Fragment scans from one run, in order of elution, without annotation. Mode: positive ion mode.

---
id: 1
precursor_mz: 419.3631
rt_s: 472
mz: [109.1011,110.0651,119.0854,122.0611,134.0968,149.1027,175.1465,178.0852,187.1470,191.1035,227.1814,302.2859,315.2303,316.2357,318.2829,328.2659,351.1786,357.2446,369.1916,369.3211,370.2504,370.3112,371.3148,387.3365,388.3412,400.3200,401.3217,417.2602]
intensity: [5,3,5,6,4,3,4,5,5,4,4,4,8,4,4,4,5,8,5,3,4,100,25,21,10,5,5,40]

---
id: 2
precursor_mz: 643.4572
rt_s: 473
mz: [317.2082,318.2112,319.2192,349.2345,367.1546]
intensity: [100,17,3,14,3]

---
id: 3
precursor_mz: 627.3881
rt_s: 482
mz: [150.0575,236.1537,245.0830,256.2417,285.2274,301.1402,302.1452,303.1407,305.0884,335.2443,336.2161,336.2590,349.2338,350.2390,350.9544,353.1965,354.2141,480.0057,481.9933,542.0128,560.0165,566.2617,622.0301,623.0322,624.0336,625.0336,625.2770,627.3893]
intensity: [6,4,5,5,4,100,16,5,5,4,4,7,58,7,4,5,4,4,4,8,5,4,7,4,68,19,5,4]

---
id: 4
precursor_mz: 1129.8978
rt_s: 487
mz: [195.1382,249.1850,263.2010,323.2736,341.2836,342.2881,359.2943,360.2978,361.3005]
intensity: [4,3,3,5,14,4,100,24,3]

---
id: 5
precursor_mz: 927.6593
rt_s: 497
mz: [271.1218,335.1888,336.1939,353.1999,354.2021,371.2113,631.4226,632.4270,633.4266]
intensity: [5,20,3,100,18,10,69,26,6]

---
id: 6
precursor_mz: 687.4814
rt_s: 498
mz: [319.2244,320.2282,331.2266,391.2455,392.2492,393.2533]
intensity: [46,10,5,100,22,4]

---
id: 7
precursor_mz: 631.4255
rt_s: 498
mz: [159.0917,253.1090,254.1153,265.1111,269.1117,271.1213,287.1154,319.2246,320.2306,323.1798,331.2586,332.2688,333.2333,333.2795,335.1884,336.1938,337.1088,353.2000,354.2027,355.2077,371.2089,372.2090,568.2947]
intensity: [3,6,4,3,5,12,4,32,10,3,4,4,5,4,25,4,3,100,16,3,13,5,3]

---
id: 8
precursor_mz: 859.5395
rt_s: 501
mz: [133.0901,163.1468,176.0967,184.0724,185.1319,199.1252,291.2314,352.1686,357.2385,358.2436,372.2307,391.2442,420.2865,421.2423,453.2487,463.3098,472.3658,484.2877,490.5253,493.3058,495.2418,523.3344,548.3486,566.2516,824.5356,855.5805,857.4623,859.5355]
intensity: [1,1,1,1,1,1,1,1,1,1,1,1,1,1,1,1,1,1,1,1,1,1,1,1,1,1,1,100]

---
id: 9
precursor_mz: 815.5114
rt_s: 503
mz: [191.1498,219.0162,309.2601,342.2876,347.1868,348.1908,365.1993,366.1975,371.2331,375.2372,391.2463,392.2468,407.2097,408.2176,409.2088,419.2737,425.2227,443.1821,445.1934,449.2212,483.2994,552.5320,553.4971,553.5416,554.5630,787.5347,813.4862,815.5109]
intensity: [1,1,1,1,2,1,1,1,1,1,3,1,3,1,1,1,1,1,1,1,1,1,1,1,1,1,1,100]

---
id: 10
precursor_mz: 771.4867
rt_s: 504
mz: [165.0825,167.0725,177.0336,179.0526,289.1623,291.2282,357.2892,363.1933,391.2440,393.2672,397.2731,398.2736,401.2304,401.2802,402.2266,406.2397,409.2187,429.3507,445.3235,445.3650,471.2905,471.3435,502.3666,520.3855,623.4073,624.4037,641.4121,771.4858]
intensity: [1,2,1,1,1,1,1,1,1,1,8,4,2,1,1,1,1,1,1,1,1,1,1,2,2,1,1,100]

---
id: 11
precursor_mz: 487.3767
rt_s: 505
mz: [146.0239,164.0336,166.0497,208.0967,232.0596,250.0706,251.0755,343.3101,352.2265,370.2324,388.2527,431.2465,449.2631,485.3712,487.3746]
intensity: [6,10,5,3,34,100,15,4,5,6,5,3,4,3,79]

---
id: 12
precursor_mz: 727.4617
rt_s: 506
mz: [141.0537,165.0882,191.9661,229.0510,299.1302,337.1827,340.2573,351.1609,355.1602,355.2048,357.2376,357.2885,361.2743,362.2754,363.1714,371.1707,371.2672,377.1889,377.2341,389.2258,390.2240,391.2493,393.2601,431.2499,435.3021,447.2166,452.2530,727.4600]
intensity: [1,1,1,1,1,1,1,1,1,1,1,1,4,1,1,1,1,1,1,4,1,3,1,1,1,1,1,100]

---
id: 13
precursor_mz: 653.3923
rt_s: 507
mz: [121.1064,164.1127,193.1204,206.0628,264.1624,315.1774,319.2231,320.2407,351.2489,353.1318,353.2646,355.1397,357.2512,357.2862,359.2531,369.1697,402.6801,405.1696,567.2861,568.2533,582.2932,595.3813,596.3813,597.3734,622.0303,651.3975,651.4622,653.3888]
intensity: [1,1,1,1,1,1,11,1,1,1,1,1,1,1,1,1,1,1,2,1,1,3,2,1,1,1,1,100]

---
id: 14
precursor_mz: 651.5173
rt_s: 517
mz: [323.2556,351.2504,352.2538]
intensity: [11,100,21]

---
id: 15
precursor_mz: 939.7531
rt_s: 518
mz: [339.2214,357.2316,358.2349,375.2419,639.4874,640.4907,641.4938]
intensity: [14,56,9,15,100,39,8]

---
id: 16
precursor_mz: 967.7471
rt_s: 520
mz: [339.2223,340.2229,357.2321,358.2346,375.2416,376.2456,639.4891,640.4871,641.4998,653.5143,667.4834,668.4869,669.4872,671.4740]
intensity: [16,3,55,11,18,4,29,11,3,4,100,38,9,3]

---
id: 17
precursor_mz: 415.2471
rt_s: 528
mz: [109.0674,131.0840,137.0602,138.0668,151.0756,161.1355,165.0903,177.0919,191.1035,207.1020,217.1204,355.2162,415.2485]
intensity: [4,3,100,5,4,4,3,12,3,8,5,3,10]

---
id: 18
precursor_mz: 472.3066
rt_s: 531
mz: [134.0607,153.0410,160.0386,178.0502,179.0540,196.0614,197.0641,220.0554,238.0730,316.2982,354.2449,372.2520,472.3060]
intensity: [5,4,12,51,5,100,11,4,6,4,4,9,17]

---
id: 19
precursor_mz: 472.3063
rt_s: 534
mz: [134.0591,153.0403,160.0391,178.0497,179.0530,196.0611,197.0641,220.0621,238.0719,354.2445,372.2531,472.3061]
intensity: [7,5,14,48,4,100,9,4,5,4,11,19]

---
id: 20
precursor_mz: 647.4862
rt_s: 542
mz: [321.2410,322.2432,349.2356,350.1553,350.2378,351.1820,351.2432,352.1742,353.1758,369.1943,370.1913,371.1879,399.1815]
intensity: [100,20,85,7,17,4,4,3,6,11,8,35,6]

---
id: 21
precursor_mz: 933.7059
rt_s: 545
mz: [337.2052,355.2154,356.2169,360.2808,373.2259,421.3165,421.8194,635.4556,636.4589,637.4653]
intensity: [6,39,8,7,13,8,5,100,39,9]

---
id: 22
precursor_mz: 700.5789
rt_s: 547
mz: [190.1304,199.1355,360.2796,360.7809,361.2823,363.2872,364.2911]
intensity: [8,8,32,15,4,100,8]

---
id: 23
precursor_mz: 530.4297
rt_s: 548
mz: [98.9770,157.0974,165.0924,169.1228,172.1224,174.9706,178.1327,181.1244,186.0256,188.1162,190.1303,192.1310,197.1169,199.1352,303.2018,305.2882,321.2099,322.1851,322.2133,339.2264,340.2277,360.2801,360.7864,361.2310,377.2335,379.2494,380.2695,412.2814]
intensity: [9,4,5,8,7,5,5,26,4,7,100,5,5,42,6,5,34,6,5,11,6,48,20,5,7,14,6,5]

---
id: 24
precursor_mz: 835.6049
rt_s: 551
mz: [321.2780,373.2348,374.2378,483.3368,484.3519,485.3593,486.3601,487.3656]
intensity: [4,48,13,4,45,100,28,5]

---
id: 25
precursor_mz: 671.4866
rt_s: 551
mz: [321.2405,322.2448,373.2356,374.2370]
intensity: [15,3,100,22]

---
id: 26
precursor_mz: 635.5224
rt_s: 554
mz: [297.0785,321.2395,322.2434,337.2708,338.2715,355.2158,373.2303,423.2841,575.3342]
intensity: [4,100,21,42,12,11,3,5,7]

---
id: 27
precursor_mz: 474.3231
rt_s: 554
mz: [132.0445,134.0602,153.0427,160.0409,178.0500,179.0533,196.0605,197.0634]
intensity: [3,7,7,18,50,6,100,10]

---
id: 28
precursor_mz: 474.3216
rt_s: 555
mz: [132.0441,134.0597,153.0424,160.0395,178.0498,179.0524,196.0608,197.0633]
intensity: [5,8,6,19,65,6,100,9]

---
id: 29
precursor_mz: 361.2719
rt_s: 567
mz: [93.0721,95.0873,98.9758,99.9826,102.9727,116.9687,116.9859,120.9806,121.1022,133.0177,134.9936,135.1189,137.1318,145.1053,151.0800,156.9631,159.1082,187.1127,187.9579,189.1238,190.1259,200.1117,285.1379,303.2593,336.2239,336.8562,358.3277,361.2695]
intensity: [6,5,33,6,9,5,8,6,8,6,5,6,5,4,5,4,4,6,4,8,5,4,6,4,6,4,6,100]

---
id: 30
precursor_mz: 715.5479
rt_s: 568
mz: [321.2769,361.2714,362.2760,375.2500,377.2657,378.2692,379.2718,395.2094,397.2066]
intensity: [5,72,17,9,100,21,4,4,3]

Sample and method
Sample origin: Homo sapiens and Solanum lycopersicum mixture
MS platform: maXis
Run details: extract: 70/30 methanol/water, SPE Oasis HLB; material: mixture of human serum (NIST SRM 1950), human fecal extracts and tomato seedling extract; serum percent: 0
Study: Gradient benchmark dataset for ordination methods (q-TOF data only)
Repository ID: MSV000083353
